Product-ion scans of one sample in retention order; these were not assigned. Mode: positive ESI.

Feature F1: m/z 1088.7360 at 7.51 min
strong (>30%): 466.3305 467.3275
medium (5-30%): 175.0676 429.3766 447.2897 448.3228 466.2457 524.3884 546.3481 550.3802 956.9934
weak (<5%): 339.2958 572.3749 751.5198

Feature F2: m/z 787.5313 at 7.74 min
strong (>30%): 169.0275 184.0732
medium (5-30%): 112.9995 170.0307 187.0370 402.2819 409.2664 410.3047 411.2742 431.2572 787.5323
weak (<5%): 128.0696 137.1291 159.1156 185.0745 203.1117 243.0194 282.2719 287.2364 297.2830 299.2903 401.2625 433.2746

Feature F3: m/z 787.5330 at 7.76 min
strong (>30%): 169.0261 184.0727
medium (5-30%): 97.1026 113.0007 185.0765 187.0337 221.2200 297.2809 401.2656 409.2725 410.3127 787.5305
weak (<5%): 137.1311 168.9539 201.0149 299.0522 404.2723 406.2744 411.2817 431.2477 605.5367

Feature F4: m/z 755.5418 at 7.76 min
strong (>30%): 401.2660
medium (5-30%): 161.1334 184.0733 269.2275 287.2351 377.2653 378.2665 379.2804 402.2652
weak (<5%): 95.0855 135.1166 147.1201 177.1630 185.1320 189.1623 203.1785

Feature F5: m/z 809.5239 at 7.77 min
strong (>30%): 184.0747 431.2533 433.2650
medium (5-30%): 169.0246 398.1999 401.2664 402.2346 402.2745 427.2819 428.2858 430.2177 432.2575 434.2693
weak (<5%): 104.0995 149.0561 161.1250 185.0693 187.1469 230.1463 270.1424 329.2238 330.2523 337.2749 348.0159 359.1588 364.2788 365.2977 375.0454 379.3007 411.2675 533.3286

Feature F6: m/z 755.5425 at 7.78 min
strong (>30%): 377.2669 401.2653
medium (5-30%): 184.0727 203.1776 287.2368 378.2693 402.2680
weak (<5%): 269.2231 379.2803 403.2730

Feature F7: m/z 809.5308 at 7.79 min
strong (>30%): 184.0737 431.2527
medium (5-30%): 113.0138 169.0269 191.0057 299.2159 401.2601 402.2732 427.2741 432.2554 433.2672 434.2580
weak (<5%): 80.9463 104.1094 112.9981 118.0782 184.0372 213.1244 267.1969 295.1254 339.9201 353.1798 417.2304 426.3206 457.2858

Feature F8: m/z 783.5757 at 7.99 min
strong (>30%): 184.0735 403.2807 404.2833
medium (5-30%): 405.2816
weak (<5%): 146.9816 186.0738 297.2312 401.2627 599.5066

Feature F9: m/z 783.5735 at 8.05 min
strong (>30%): 403.2823
medium (5-30%): 184.0736 404.2861 405.2878
weak (<5%): 401.2693

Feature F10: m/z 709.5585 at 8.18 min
strong (>30%): 353.2649 379.2809
medium (5-30%): 354.2655 380.2827
weak (<5%): 89.0605 184.0781 349.2158 351.2507

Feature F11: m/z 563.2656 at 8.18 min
strong (>30%): 563.2619
medium (5-30%): 133.1055 256.2689 504.2548 505.2544
weak (<5%): 95.0897 104.0951 122.0778 125.0005 151.0707 182.0394 184.0795 232.1158 262.1076 281.1388 390.3555 421.3569 507.2780 548.2553

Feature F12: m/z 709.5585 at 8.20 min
strong (>30%): 353.2670 379.2835
medium (5-30%): 351.2381 354.2704 355.2791 377.2669 380.2852
weak (<5%): 184.0685 284.2936 379.2084

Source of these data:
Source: Mus musculus
MS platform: maXis
Material: caecum
Extract: methanol-water (7:3)
Health: healthy
Background: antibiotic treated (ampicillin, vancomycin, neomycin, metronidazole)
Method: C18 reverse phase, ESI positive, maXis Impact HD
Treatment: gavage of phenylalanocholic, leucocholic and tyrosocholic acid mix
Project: Antibiotic Mice All Tissue
Repository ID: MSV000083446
